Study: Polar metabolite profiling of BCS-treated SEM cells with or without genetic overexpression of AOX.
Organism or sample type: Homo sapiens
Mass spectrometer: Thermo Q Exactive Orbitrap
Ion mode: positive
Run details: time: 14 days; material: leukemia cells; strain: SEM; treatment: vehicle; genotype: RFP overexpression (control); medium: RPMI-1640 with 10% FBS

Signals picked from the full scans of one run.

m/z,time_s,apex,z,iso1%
280.089,430,1.4e5,-,-
171.076,430,1.2e5,-,-
325.062,430,1.2e5,-,-
486.062,430,1.2e5,-,-
297.068,430,1.1e5,-,-
653.100,430,1.1e5,-,-
228.097,430,1.1e5,-,-
174.076,430,9.7e4,-,-
141.066,430,9.6e4,-,-
433.136,430,9.2e4,-,-
144.065,430,9.1e4,-,-
267.108,430,8.4e4,-,-
184.060,430,8.2e4,-,-
173.092,430,7.9e4,-,-
188.055,430,7.5e4,-,-
126.055,430,7.4e4,-,-
273.071,430,6.9e4,-,-
258.097,430,6.6e4,-,-
371.190,430,6.3e4,-,-
168.076,430,6.0e4,-,-
216.097,430,5.9e4,-,-
279.058,430,5.6e4,-,-
118.090,430,5.2e4,-,-
131.060,430,5.2e4,-,-
129.138,430,5.0e4,-,-
358.123,430,5.0e4,-,-
155.081,430,4.2e4,-,-
130.050,431,5.9e5,-,-
261.144,431,5.4e5,-,-
256.092,431,4.9e5,-,-
191.102,431,3.4e5,-,-
319.019,431,2.9e5,-,-
434.933,431,2.8e5,-,-
559.995,431,2.8e5,1,30
123.096,431,2.7e5,-,-
157.060,431,2.1e5,-,-
217.081,431,2.0e5,-,-
222.097,431,1.7e5,-,-
348.993,431,1.7e5,-,-
205.118,431,1.6e5,-,-
101.107,431,1.5e5,-,-
784.950,431,1.5e5,-,-
258.108,431,1.4e5,-,-
194.048,431,1.4e5,-,-
433.106,431,1.3e5,-,-
274.079,431,1.3e5,-,-
276.070,431,1.1e5,-,-
346.053,431,1.1e5,-,-
244.081,431,1.0e5,-,-
230.113,431,9.8e4,-,-
213.087,431,9.1e4,-,-
149.071,431,7.5e4,-,-
76.088,431,6.7e4,-,-
294.081,431,6.1e4,-,-
195.076,431,6.0e4,-,-
304.149,431,5.6e4,-,-
140.034,431,5.5e4,-,-
187.071,431,3.9e4,-,-
190.107,433,5.5e5,1,8
320.077,433,3.1e5,-,-
187.107,433,2.9e5,-,-
207.062,433,2.3e5,-,-
217.118,433,2.0e5,-,-
387.102,433,2.0e5,-,-
259.092,433,1.8e5,-,-
538.004,433,1.6e5,-,-
160.096,433,1.2e5,-,-
250.999,433,9.8e4,-,-
146.081,433,9.4e4,-,-
176.128,433,8.1e4,-,-
176.992,433,8.1e4,-,-
377.164,433,7.4e4,-,-
322.075,433,6.9e4,-,-
154.050,433,5.2e4,-,-
125.107,433,5.2e4,-,-
299.118,433,4.6e4,-,-
685.195,433,4.2e4,-,-
155.010,434,2.7e5,-,-
270.073,434,2.5e5,-,-
116.037,434,1.8e5,-,-
128.034,434,1.7e5,-,-
288.070,434,1.4e5,-,-
234.097,434,1.3e5,-,-
183.076,434,8.5e4,-,-
289.054,434,7.1e4,-,-
141.091,434,6.3e4,-,-
159.113,434,5.9e4,-,-
257.185,436,2.3e5,-,-
122.079,436,1.4e5,-,-
442.098,436,1.0e5,-,-
147.091,436,6.3e4,-,-
152.128,436,6.1e4,-,-
304.065,436,5.7e4,-,-
304.247,436,5.5e4,-,-
143.154,436,5.0e4,-,-
197.117,436,4.8e4,-,-
281.139,436,4.6e4,-,-
761.578,436,4.0e4,-,-
239.148,437,3.5e5,-,-
174.997,437,2.0e5,-,-
244.093,437,1.6e5,-,-
356.121,437,1.2e5,-,-
452.320,437,7.9e4,-,-
404.116,437,7.8e4,-,-
758.212,437,7.5e4,-,-
235.153,437,7.2e4,-,-
297.133,437,7.0e4,-,-
274.273,437,7.0e4,-,-
451.005,437,6.7e4,-,-
185.117,437,5.9e4,-,-
179.128,437,4.8e4,-,-
116.037,439,3.0e5,-,-
118.077,439,2.2e5,-,-
366.049,439,1.9e5,-,-
117.076,439,1.7e5,-,-
187.180,439,1.6e5,-,-
157.097,439,1.4e5,-,-
176.091,439,1.3e5,-,-
150.127,439,1.2e5,-,-
501.388,439,1.2e5,-,-
358.366,439,8.5e4,-,-
253.179,439,8.4e4,-,-
309.040,439,7.0e4,-,-
221.017,439,6.4e4,-,-
487.126,439,6.1e4,-,-
71.085,439,5.0e4,-,-
94.065,439,4.8e4,-,-
165.113,439,4.6e4,-,-
116.105,440,2.6e5,-,-
116.064,440,2.5e5,-,-
327.157,440,2.2e5,-,-
481.112,440,1.9e5,-,-
116.078,440,1.7e5,-,-
202.180,440,1.3e5,-,-
222.112,440,1.1e5,-,-
231.133,440,1.1e5,-,-
196.126,440,7.5e4,-,-
89.079,440,7.1e4,-,-
112.039,440,6.4e4,-,-
328.010,440,6.3e4,-,-
207.124,440,5.7e4,-,-
74.072,440,5.6e4,-,-
248.169,440,5.0e4,-,-
103.955,440,4.7e4,-,-
146.117,442,2.7e5,-,-
155.045,442,1.5e5,-,-
213.159,442,1.3e5,-,-
321.128,442,1.2e5,-,-
354.201,442,9.3e4,-,-
219.018,442,8.6e4,-,-
293.195,442,8.0e4,-,-
194.102,442,7.9e4,-,-
506.345,442,7.6e4,-,-
359.252,442,7.3e4,-,-
388.252,442,7.0e4,-,-
177.112,442,6.8e4,-,-
280.161,442,6.3e4,-,-
187.096,442,6.1e4,-,-
81.045,442,5.8e4,-,-
328.108,442,4.5e4,-,-
128.107,442,4.5e4,-,-
226.107,442,4.2e4,-,-
168.102,442,3.6e4,-,-
117.067,443,5.0e5,-,-
294.053,443,3.3e5,-,-
136.021,443,2.0e5,-,-
136.112,443,1.5e5,-,-
130.122,443,1.4e5,-,-
778.508,443,1.1e5,1,69
191.127,443,1.0e5,-,-
252.050,443,8.4e4,-,-
537.165,443,7.8e4,-,-
123.100,443,7.0e4,-,-
139.018,443,6.8e4,-,-
314.146,443,6.4e4,-,-
137.096,443,6.2e4,-,-
168.065,443,6.2e4,-,-
389.030,443,6.1e4,-,-
184.181,443,5.6e4,-,-
448.348,443,5.3e4,-,-
759.212,443,5.0e4,-,-
95.060,443,4.9e4,-,-
438.377,443,4.4e4,-,-
152.047,445,4.8e5,-,-
249.107,445,3.9e5,-,-
319.019,445,3.8e5,-,-
247.166,445,3.8e5,-,-
410.071,445,3.6e5,-,-
293.097,445,3.6e5,-,-
165.087,445,3.4e5,-,-
836.904,445,3.0e5,-,-
148.060,445,2.9e5,-,-
86.096,445,2.8e5,-,-
231.097,445,2.6e5,-,-
111.091,445,2.6e5,-,-
203.139,445,2.5e5,-,-
280.136,445,2.4e5,-,-
445.976,445,2.2e5,-,-
115.039,445,1.8e5,-,-
122.088,445,1.8e5,-,-
158.092,445,1.7e5,-,-
121.087,445,1.6e5,-,-
144.138,445,1.4e5,-,-
221.113,445,1.4e5,-,-
157.170,445,1.1e5,-,-
300.200,445,9.1e4,-,-
457.302,445,8.7e4,-,-
73.065,445,8.2e4,-,-
289.071,445,7.6e4,-,-
279.179,445,7.2e4,-,-
261.060,445,7.1e4,-,-
315.121,445,6.8e4,-,-
332.148,445,6.6e4,-,-
133.086,445,6.5e4,-,-
368.262,445,6.5e4,-,-
171.101,445,6.4e4,-,-
178.107,445,6.2e4,-,-
227.055,445,6.2e4,-,-
421.320,445,6.2e4,-,-
312.114,445,6.1e4,-,-
203.062,445,6.0e4,-,-
169.122,445,5.9e4,-,-
140.107,445,5.8e4,-,-
219.174,445,5.7e4,-,-
270.115,445,5.6e4,-,-
384.293,445,5.5e4,-,-
240.152,445,5.2e4,-,-
400.252,445,5.2e4,-,-
127.061,445,5.2e4,-,-
344.226,445,5.1e4,-,-
462.145,445,4.9e4,-,-
198.112,445,4.3e4,-,-
112.075,445,4.3e4,-,-
630.044,446,1.8e5,-,-
218.110,446,8.6e4,-,-
200.164,446,8.2e4,-,-
611.178,446,7.8e4,-,-
151.111,446,7.1e4,-,-
354.335,446,6.5e4,-,-
440.941,446,5.8e4,-,-
326.252,446,5.6e4,-,-
87.044,446,5.4e4,-,-
228.086,446,5.4e4,-,-
207.017,446,4.8e4,-,-
188.091,446,4.6e4,-,-
109.101,446,4.5e4,-,-
241.154,448,3.9e5,-,-
308.133,448,1.6e5,-,-
230.065,448,1.1e5,-,-
213.123,448,8.8e4,-,-
178.159,448,7.9e4,-,-
385.155,448,7.4e4,-,-
403.303,448,6.8e4,-,-
152.070,448,5.1e4,-,-
285.057,449,5.3e5,1,13
197.044,449,8.7e4,-,-
319.062,449,6.9e4,-,-
164.143,449,6.5e4,-,-
456.161,449,6.5e4,-,-
277.200,449,4.9e4,-,-
247.226,449,3.7e4,-,-
301.031,451,1.1e5,-,-
453.172,451,8.0e4,-,-
310.110,451,6.3e4,-,-
499.065,451,4.9e4,-,-
227.200,451,4.8e4,-,-
125.107,451,4.6e4,-,-
208.169,451,4.5e4,-,-
444.148,452,5.0e5,1,22
189.123,452,3.1e5,1,13
124.087,452,2.2e5,-,-
91.054,452,1.1e5,-,-
191.111,452,9.9e4,-,-
101.071,452,5.0e4,-,-
107.070,452,4.9e4,-,-
180.102,452,4.7e4,-,-
252.009,452,4.5e4,-,-
173.081,454,5.5e5,-,-
119.049,454,5.1e5,-,-
147.044,454,4.6e5,1,9
399.144,454,3.8e5,-,-
155.070,454,1.2e5,-,-
118.065,454,1.2e5,-,-
212.103,454,1.1e5,-,-
382.132,454,9.9e4,-,-
98.077,454,8.7e4,-,-
432.158,454,6.8e4,-,-
219.097,454,6.5e4,-,-
137.059,454,6.1e4,-,-
126.072,454,6.1e4,-,-
343.294,454,5.4e4,-,-
116.143,454,5.3e4,-,-
121.065,454,5.2e4,-,-
445.381,454,4.8e4,-,-
272.137,454,4.3e4,-,-
187.096,454,3.7e4,-,-
144.096,455,3.2e5,-,-
389.117,455,2.0e5,-,-
262.091,455,2.0e5,-,-
192.099,455,1.7e5,-,-
129.091,455,1.5e5,-,-
192.097,455,9.1e4,-,-
182.072,455,8.2e4,-,-
114.072,455,7.1e4,-,-
174.076,455,6.5e4,-,-
183.078,455,6.1e4,-,-
233.134,455,5.9e4,-,-
192.178,455,5.6e4,-,-
190.101,455,5.3e4,-,-
270.085,455,5.3e4,-,-
383.149,455,4.5e4,-,-
326.252,455,4.5e4,-,-
270.102,455,3.6e4,-,-
122.081,457,4.6e5,-,-
129.064,457,1.0e5,-,-
171.076,457,7.9e4,-,-
575.126,457,5.8e4,-,-
162.997,457,5.7e4,-,-
186.149,457,5.3e4,-,-
127.089,457,4.4e4,-,-
221.138,457,3.9e4,-,-
612.176,457,3.8e4,-,-
283.174,457,3.7e4,-,-
133.101,457,3.6e4,-,-
128.070,458,5.9e5,1,7
786.157,458,2.2e5,1,35
177.159,458,1.7e5,-,-
189.087,458,1.6e5,-,-
123.040,458,1.3e5,-,-
201.050,458,1.1e5,-,-
150.076,458,6.6e4,-,-
235.080,458,4.3e4,-,-
245.193,458,4.2e4,-,-
146.081,460,1.0e5,-,-
164.067,460,8.4e4,-,-
184.112,460,4.3e4,-,-
215.175,461,3.2e5,1,14
229.154,461,1.3e5,-,-
116.107,461,5.6e4,-,-
127.061,461,3.9e4,-,-
257.026,463,1.1e5,-,-
129.138,463,5.6e4,-,-
233.174,463,4.8e4,-,-
131.162,464,1.0e5,-,-
89.071,464,3.5e4,-,-
229.191,466,6.3e4,-,-
170.128,467,3.4e5,-,-
280.102,469,7.5e4,-,-
119.081,469,3.6e4,-,-
469.274,470,1.0e5,-,-
161.092,470,5.6e4,-,-
597.969,470,4.9e4,-,-
329.046,470,4.3e4,-,-
261.143,470,4.0e4,-,-
89.034,472,1.7e5,-,-
277.101,472,1.7e5,-,-
327.102,472,1.5e5,-,-
261.120,472,4.9e4,-,-
343.232,472,3.7e4,-,-
251.987,472,3.7e4,-,-
274.103,473,4.6e5,1,12
418.959,473,1.7e5,-,-
252.107,473,1.4e5,-,-
134.081,473,1.3e5,-,-
201.087,473,6.5e4,-,-
630.044,473,6.3e4,-,-
292.113,473,5.6e4,-,-
277.088,475,4.1e5,-,-
160.133,475,2.8e5,-,-
144.102,475,1.4e5,-,-
230.113,475,7.0e4,-,-
201.123,475,4.5e4,-,-
296.071,475,4.0e4,-,-
229.042,475,3.7e4,-,-
195.037,476,7.9e4,-,-
293.063,476,5.0e4,-,-
336.022,478,3.1e5,-,-
229.081,478,2.2e5,-,-
192.086,478,1.0e5,-,-
431.382,478,5.7e4,-,-
179.063,478,4.0e4,-,-
239.066,478,3.8e4,-,-
351.042,479,1.6e5,-,-
329.060,479,1.6e5,-,-
202.082,479,6.9e4,-,-
168.076,479,5.5e4,-,-
173.092,481,5.0e5,1,8
249.107,481,3.5e5,-,-
275.074,481,7.6e4,-,-
255.008,481,6.0e4,-,-
205.191,483,2.7e5,-,-
156.102,483,1.3e5,-,-
173.165,483,5.5e4,-,-
209.003,484,9.1e4,-,-
274.187,484,4.3e4,-,-
311.107,486,1.3e5,-,-
219.097,486,1.2e5,-,-
112.075,486,8.4e4,-,-
722.504,486,4.3e4,-,-
261.242,486,4.3e4,-,-
